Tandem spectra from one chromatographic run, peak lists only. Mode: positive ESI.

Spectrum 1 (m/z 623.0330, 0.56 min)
msms <- data.frame(mz = c(268.9847, 291.9405, 334.9281, 393.9694, 455.9915, 475.9920, 477.9851, 540.0059, 558.0169, 623.0309),
  rel_int = c(178, 183, 172, 249, 223, 181, 591, 999, 289, 933))

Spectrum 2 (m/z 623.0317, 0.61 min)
msms <- data.frame(mz = c(122.9924, 373.9564, 393.9699, 415.9648, 416.9474, 475.9922, 477.9906, 540.0042, 558.0132, 623.0361),
  rel_int = c(176, 176, 176, 368, 150, 344, 330, 821, 306, 999))

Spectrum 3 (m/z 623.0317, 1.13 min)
msms <- data.frame(mz = c(352.9402, 393.9707, 413.9746, 475.9917, 477.9878, 478.9873, 540.0067, 540.9915, 558.0222, 623.0323),
  rel_int = c(188, 256, 195, 260, 244, 229, 807, 190, 203, 999))

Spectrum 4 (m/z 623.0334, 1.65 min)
msms <- data.frame(mz = c(349.9548, 351.9589, 393.9731, 455.9933, 475.9946, 477.9893, 540.0060, 541.0175, 558.0096, 623.0316),
  rel_int = c(231, 342, 328, 323, 403, 500, 994, 273, 469, 999))

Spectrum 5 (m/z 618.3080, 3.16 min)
msms <- data.frame(mz = c(105.9864, 177.1273, 200.1400, 227.1030, 256.0713, 267.9435, 353.9531, 393.9757, 477.9829, 540.0037),
  rel_int = c(324, 310, 328, 629, 310, 314, 426, 444, 615, 999))

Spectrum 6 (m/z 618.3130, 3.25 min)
msms <- data.frame(mz = c(167.9962, 209.9075, 212.9279, 227.1010, 393.9640, 449.7763, 475.9944, 477.9876, 540.0026, 558.0400),
  rel_int = c(342, 323, 352, 999, 423, 352, 376, 433, 742, 471))

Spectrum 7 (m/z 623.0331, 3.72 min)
msms <- data.frame(mz = c(290.9278, 393.9694, 455.9937, 475.9983, 477.9924, 479.0010, 540.0036, 541.0033, 558.0119, 623.0320),
  rel_int = c(191, 304, 191, 235, 633, 189, 999, 218, 468, 768))

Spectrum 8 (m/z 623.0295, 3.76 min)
msms <- data.frame(mz = c(393.9662, 415.9721, 455.9894, 457.9878, 475.9969, 477.9920, 540.0063, 541.0119, 558.0179, 623.0294),
  rel_int = c(202, 233, 292, 249, 268, 268, 999, 216, 435, 841))

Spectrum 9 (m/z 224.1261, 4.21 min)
msms <- data.frame(mz = c(100.0253, 115.0392, 118.0432, 125.0386, 136.9288, 151.0967, 152.0520, 170.0616, 179.0586, 207.0565),
  rel_int = c(94, 136, 99, 180, 87, 91, 87, 84, 999, 152))

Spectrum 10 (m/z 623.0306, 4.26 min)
msms <- data.frame(mz = c(308.7686, 333.9698, 413.9639, 455.9887, 475.9893, 476.9872, 477.9884, 540.0074, 558.0142, 623.0330),
  rel_int = c(143, 160, 228, 313, 160, 149, 355, 999, 245, 687))

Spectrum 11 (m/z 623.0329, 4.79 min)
msms <- data.frame(mz = c(287.9450, 393.9706, 415.9701, 455.9899, 477.9890, 539.8530, 540.0027, 541.0072, 558.0135, 623.0303),
  rel_int = c(263, 350, 242, 412, 999, 211, 733, 257, 322, 620))

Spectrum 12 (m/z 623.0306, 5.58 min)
msms <- data.frame(mz = c(331.9544, 409.1496, 475.9962, 477.9925, 494.0099, 540.0018, 555.0894, 558.0165, 621.4186, 623.0316),
  rel_int = c(253, 195, 263, 288, 265, 951, 275, 366, 999, 541))

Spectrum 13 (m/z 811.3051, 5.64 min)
msms <- data.frame(mz = c(247.9705, 294.8487, 410.1659, 424.9564, 425.1353, 426.1366, 427.1411, 595.0442, 647.0074, 789.0030),
  rel_int = c(50, 37, 58, 58, 999, 208, 124, 38, 42, 40))

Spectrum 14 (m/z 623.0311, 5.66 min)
msms <- data.frame(mz = c(238.8652, 282.8725, 393.9607, 409.1573, 455.9842, 456.0204, 540.0046, 558.0167, 621.4233, 623.0320),
  rel_int = c(167, 172, 218, 272, 209, 174, 999, 191, 417, 692))

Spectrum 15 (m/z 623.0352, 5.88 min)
msms <- data.frame(mz = c(350.9588, 393.9789, 415.9778, 457.3122, 477.9836, 540.0117, 541.9794, 558.0184, 621.4414, 623.0352),
  rel_int = c(145, 208, 227, 143, 172, 577, 178, 227, 143, 999))

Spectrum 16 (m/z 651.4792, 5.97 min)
msms <- data.frame(mz = c(92.9215, 220.0115, 297.1402, 303.2016, 319.2323, 335.2191, 337.2345, 338.2378, 341.2037, 369.0003),
  rel_int = c(42, 49, 40, 40, 74, 148, 999, 256, 41, 39))

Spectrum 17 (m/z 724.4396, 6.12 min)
msms <- data.frame(mz = c(135.0557, 147.1112, 233.7715, 313.3613, 428.2207, 437.0190, 437.1934, 438.1955, 439.2001, 653.1050),
  rel_int = c(40, 54, 50, 40, 39, 39, 999, 297, 137, 39))

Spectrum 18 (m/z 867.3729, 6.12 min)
msms <- data.frame(mz = c(143.9149, 302.0743, 416.2164, 437.1905, 438.1938, 446.2552, 453.1667, 454.1733, 455.1725, 566.9260),
  rel_int = c(46, 50, 85, 131, 68, 45, 999, 267, 126, 46))

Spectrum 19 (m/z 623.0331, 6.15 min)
msms <- data.frame(mz = c(161.9154, 231.9849, 353.9557, 366.1689, 375.9560, 393.9785, 477.9899, 540.0046, 558.0172, 623.0352),
  rel_int = c(211, 211, 202, 211, 202, 205, 485, 999, 256, 692))

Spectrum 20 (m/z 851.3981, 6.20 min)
msms <- data.frame(mz = c(119.0954, 290.8417, 392.2710, 393.8789, 437.1931, 438.1994, 439.2409, 768.9092, 814.8804, 843.6499),
  rel_int = c(143, 124, 134, 138, 999, 359, 120, 122, 145, 122))

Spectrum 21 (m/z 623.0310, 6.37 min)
msms <- data.frame(mz = c(227.9993, 393.9683, 413.9726, 416.9721, 477.9901, 540.0059, 541.0082, 558.0129, 602.0107, 623.0292),
  rel_int = c(194, 481, 249, 234, 554, 471, 289, 229, 194, 999))

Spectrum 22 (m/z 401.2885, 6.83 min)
msms <- data.frame(mz = c(82.9472, 121.1061, 166.9931, 202.1048, 244.9934, 245.0743, 256.8670, 296.2924, 297.3018, 401.2862),
  rel_int = c(165, 180, 147, 135, 156, 171, 171, 250, 174, 999))

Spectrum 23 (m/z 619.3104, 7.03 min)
msms <- data.frame(mz = c(307.9521, 319.2226, 331.9558, 354.9477, 410.9776, 447.6719, 477.9922, 540.0081, 558.0172, 619.3023),
  rel_int = c(297, 461, 375, 310, 314, 327, 379, 999, 491, 879))

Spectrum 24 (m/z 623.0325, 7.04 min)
msms <- data.frame(mz = c(206.9645, 229.9818, 353.9504, 393.9793, 455.9900, 477.9873, 540.0051, 541.0063, 558.0215, 623.0323),
  rel_int = c(281, 196, 209, 340, 319, 354, 562, 233, 354, 999))

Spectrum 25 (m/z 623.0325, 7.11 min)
msms <- data.frame(mz = c(247.9397, 320.3855, 329.9549, 365.1352, 415.9697, 455.9820, 477.9909, 540.0051, 558.0267, 623.0311),
  rel_int = c(340, 353, 411, 311, 617, 390, 348, 999, 424, 654))

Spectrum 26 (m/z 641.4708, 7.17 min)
msms <- data.frame(mz = c(140.0682, 227.2007, 233.0820, 264.2694, 284.1748, 322.2415, 338.2158, 343.2226, 344.2233, 379.1461),
  rel_int = c(107, 190, 111, 144, 114, 280, 106, 999, 189, 100))

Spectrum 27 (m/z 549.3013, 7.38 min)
msms <- data.frame(mz = c(104.9930, 105.9946, 123.0785, 184.2074, 233.1160, 245.2269, 253.1368, 379.1698, 380.1770, 549.3002),
  rel_int = c(88, 100, 86, 82, 118, 95, 80, 999, 121, 137))

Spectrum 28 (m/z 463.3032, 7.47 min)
msms <- data.frame(mz = c(137.0056, 140.0659, 205.8839, 249.0677, 301.9467, 326.7429, 337.1537, 445.2147, 446.2597, 463.3031),
  rel_int = c(87, 89, 81, 134, 115, 103, 83, 122, 156, 999))

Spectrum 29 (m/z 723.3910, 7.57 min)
msms <- data.frame(mz = c(184.0763, 201.0493, 251.0474, 525.2275, 526.2307, 526.3045, 553.2606, 578.5188, 591.5197, 723.3914),
  rel_int = c(271, 187, 196, 999, 297, 321, 343, 328, 151, 604))

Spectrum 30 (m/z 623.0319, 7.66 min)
msms <- data.frame(mz = c(99.0893, 269.9389, 309.9577, 319.2251, 393.9683, 413.9756, 457.9823, 540.0101, 621.4984, 623.0308),
  rel_int = c(257, 341, 253, 273, 253, 260, 246, 685, 263, 999))

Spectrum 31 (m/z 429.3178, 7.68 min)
msms <- data.frame(mz = c(144.0867, 153.1662, 195.0075, 204.1591, 231.1671, 251.1520, 325.3287, 333.2609, 335.1942, 429.3179),
  rel_int = c(80, 101, 92, 75, 92, 108, 108, 80, 92, 999))

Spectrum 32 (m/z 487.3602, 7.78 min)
msms <- data.frame(mz = c(91.0569, 113.1156, 185.1177, 207.0719, 279.1904, 295.1527, 315.8928, 370.1888, 457.2058, 487.3612),
  rel_int = c(115, 91, 111, 92, 85, 106, 85, 94, 86, 999))

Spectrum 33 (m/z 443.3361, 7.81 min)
msms <- data.frame(mz = c(82.0751, 116.0543, 164.1185, 202.1136, 223.0325, 283.2621, 340.3150, 340.3417, 399.3622, 443.3346),
  rel_int = c(135, 123, 135, 148, 117, 146, 218, 117, 111, 999))

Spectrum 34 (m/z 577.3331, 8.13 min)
msms <- data.frame(mz = c(104.9936, 312.2962, 376.1334, 379.1709, 380.1765, 396.4240, 407.2014, 408.2032, 519.2396, 577.3329),
  rel_int = c(95, 97, 103, 999, 175, 98, 438, 218, 158, 136))

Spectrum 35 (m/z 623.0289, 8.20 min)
msms <- data.frame(mz = c(264.2679, 288.9326, 393.9681, 455.9799, 477.9929, 540.0066, 540.9993, 551.6754, 558.0074, 623.0289),
  rel_int = c(444, 319, 430, 291, 481, 999, 361, 291, 412, 841))

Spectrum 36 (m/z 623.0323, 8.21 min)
msms <- data.frame(mz = c(181.2355, 274.9353, 309.9537, 351.3220, 413.9669, 477.9863, 540.0091, 541.9931, 558.0098, 623.0327),
  rel_int = c(152, 181, 176, 185, 178, 399, 284, 145, 260, 999))

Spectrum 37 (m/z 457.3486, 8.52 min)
msms <- data.frame(mz = c(146.9907, 181.1205, 182.9927, 186.0845, 195.0712, 228.2276, 375.2046, 439.1784, 453.7866, 457.3499),
  rel_int = c(89, 81, 100, 79, 96, 81, 91, 88, 98, 999))

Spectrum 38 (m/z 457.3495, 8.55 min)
msms <- data.frame(mz = c(117.0692, 145.1025, 169.1653, 193.1270, 245.0898, 262.1313, 273.0598, 284.2585, 447.2929, 457.3475),
  rel_int = c(115, 127, 109, 129, 141, 105, 97, 115, 109, 999))

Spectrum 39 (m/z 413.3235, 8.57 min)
msms <- data.frame(mz = c(102.0564, 106.0723, 140.1411, 143.9507, 153.0185, 163.1444, 172.0555, 184.0788, 253.0424, 413.3240),
  rel_int = c(140, 120, 158, 145, 107, 127, 114, 265, 114, 999))

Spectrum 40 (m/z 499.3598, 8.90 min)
msms <- data.frame(mz = c(160.0968, 163.1064, 218.0347, 279.1608, 285.1812, 313.2665, 335.2121, 496.2694, 497.3501, 499.3596),
  rel_int = c(168, 142, 172, 116, 120, 120, 185, 125, 146, 999))

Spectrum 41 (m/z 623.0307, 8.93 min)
msms <- data.frame(mz = c(264.2662, 280.1481, 299.1449, 411.9807, 455.9976, 456.3353, 477.9850, 540.0038, 558.0200, 623.0318),
  rel_int = c(724, 219, 216, 405, 287, 222, 313, 703, 257, 999))

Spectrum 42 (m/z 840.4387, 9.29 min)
msms <- data.frame(mz = c(184.0723, 215.1238, 264.2663, 381.2897, 383.0462, 518.1959, 566.1974, 577.5275, 779.6037, 780.5713),
  rel_int = c(999, 133, 142, 155, 138, 159, 142, 131, 135, 172))

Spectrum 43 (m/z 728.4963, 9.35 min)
msms <- data.frame(mz = c(164.0141, 176.1395, 184.0735, 184.1052, 215.1431, 216.1422, 591.5419, 686.4440, 725.5038, 728.5072),
  rel_int = c(214, 226, 999, 217, 223, 229, 727, 237, 290, 261))

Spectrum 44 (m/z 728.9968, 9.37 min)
msms <- data.frame(mz = c(184.0737, 215.1403, 244.1639, 273.1900, 577.5261, 589.5153, 590.5205, 591.5400, 687.4742, 727.4630),
  rel_int = c(717, 301, 322, 291, 244, 346, 355, 999, 204, 237))

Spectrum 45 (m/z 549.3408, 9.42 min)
msms <- data.frame(mz = c(139.0745, 167.0719, 185.0826, 227.0864, 264.2691, 265.2761, 379.2089, 439.2343, 491.3405, 549.3428),
  rel_int = c(501, 889, 403, 341, 999, 314, 273, 385, 317, 777))

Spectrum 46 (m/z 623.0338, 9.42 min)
msms <- data.frame(mz = c(247.9025, 250.9054, 251.2533, 264.2664, 284.3096, 475.9851, 477.9943, 540.0070, 558.0150, 623.0341),
  rel_int = c(336, 346, 346, 819, 371, 437, 467, 999, 341, 969))

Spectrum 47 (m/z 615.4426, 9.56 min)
msms <- data.frame(mz = c(91.0570, 121.0735, 158.9595, 284.8156, 284.9699, 458.7592, 474.1629, 503.3445, 573.4057, 615.4455),
  rel_int = c(112, 116, 99, 140, 124, 103, 105, 103, 120, 999))

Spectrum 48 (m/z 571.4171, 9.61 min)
msms <- data.frame(mz = c(95.0840, 123.1212, 143.9722, 149.0562, 221.0449, 279.1953, 312.3211, 459.2689, 569.3169, 571.4161),
  rel_int = c(122, 152, 142, 124, 138, 161, 283, 200, 140, 999))

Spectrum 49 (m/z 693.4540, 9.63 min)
msms <- data.frame(mz = c(95.1092, 171.0985, 211.0901, 212.1011, 437.2160, 551.4995, 575.5018, 691.4601, 691.5072, 693.4497),
  rel_int = c(113, 115, 112, 134, 206, 131, 113, 181, 128, 999))

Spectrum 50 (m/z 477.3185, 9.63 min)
msms <- data.frame(mz = c(109.1057, 153.0558, 171.0480, 251.0449, 311.2931, 365.1908, 366.1926, 367.1978, 417.3003, 477.3174),
  rel_int = c(169, 237, 171, 254, 203, 364, 195, 215, 247, 999))

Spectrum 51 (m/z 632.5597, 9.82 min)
msms <- data.frame(mz = c(109.1033, 171.0038, 187.9523, 201.1228, 242.2844, 243.2894, 245.1523, 265.2044, 317.1805, 531.2600),
  rel_int = c(134, 151, 160, 132, 999, 378, 139, 134, 139, 136))

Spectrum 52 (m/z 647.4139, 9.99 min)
msms <- data.frame(mz = c(115.0862, 260.1624, 262.2545, 263.1264, 264.2693, 281.1395, 475.2617, 587.3884, 645.4885, 647.4222),
  rel_int = c(102, 121, 127, 131, 153, 114, 146, 110, 999, 313))

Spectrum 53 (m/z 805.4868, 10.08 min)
msms <- data.frame(mz = c(117.0924, 175.1352, 184.0736, 415.1743, 416.1819, 417.1783, 471.2353, 527.3002, 528.3024, 732.4211),
  rel_int = c(174, 128, 181, 999, 226, 120, 473, 825, 140, 146))

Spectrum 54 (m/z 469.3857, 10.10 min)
msms <- data.frame(mz = c(91.0494, 145.0643, 198.1204, 215.7921, 270.2506, 271.2538, 283.2509, 412.2962, 433.5231, 469.3864),
  rel_int = c(31, 34, 29, 31, 54, 28, 33, 27, 32, 999))

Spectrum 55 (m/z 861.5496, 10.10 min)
msms <- data.frame(mz = c(415.1753, 416.1802, 471.2361, 472.2418, 527.3004, 528.2986, 563.2264, 581.2419, 582.2391, 619.2860),
  rel_int = c(992, 310, 999, 277, 801, 497, 411, 449, 290, 368))

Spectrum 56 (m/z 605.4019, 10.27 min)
msms <- data.frame(mz = c(161.0642, 207.0646, 225.0788, 490.3119, 493.2768, 495.2692, 545.3741, 602.4404, 603.4417, 605.4033),
  rel_int = c(284, 254, 250, 209, 223, 245, 218, 999, 618, 897))

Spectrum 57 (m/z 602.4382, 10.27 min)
msms <- data.frame(mz = c(207.0663, 225.0730, 281.1307, 488.3089, 489.3012, 490.3111, 491.3156, 545.4473, 600.4230, 602.4415),
  rel_int = c(115, 264, 136, 191, 164, 347, 159, 120, 300, 999))

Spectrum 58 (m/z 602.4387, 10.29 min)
msms <- data.frame(mz = c(179.0776, 225.0792, 378.1902, 379.1894, 488.3011, 490.3118, 491.3215, 545.3724, 600.4218, 602.4400),
  rel_int = c(61, 101, 110, 59, 168, 430, 89, 82, 336, 999))

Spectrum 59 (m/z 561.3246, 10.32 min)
msms <- data.frame(mz = c(281.2988, 282.2785, 309.3253, 310.3096, 327.3378, 419.2364, 456.8027, 559.3820, 559.5142, 561.3211),
  rel_int = c(322, 999, 407, 959, 299, 189, 140, 547, 376, 444))

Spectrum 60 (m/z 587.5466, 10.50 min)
msms <- data.frame(mz = c(130.1550, 157.1051, 295.1971, 306.3039, 322.3164, 365.1461, 500.5247, 508.4497, 585.4661, 587.5467),
  rel_int = c(72, 63, 76, 67, 66, 70, 70, 63, 83, 999))

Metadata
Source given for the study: Homo sapiens
Instrument: maXis
Preparation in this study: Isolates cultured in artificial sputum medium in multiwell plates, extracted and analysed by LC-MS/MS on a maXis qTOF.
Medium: artificial sputum medium
Material: culture
Title: CF Strains ASM Media
Tags: Cystic Fibrosis, isolates, pathogen
MassIVE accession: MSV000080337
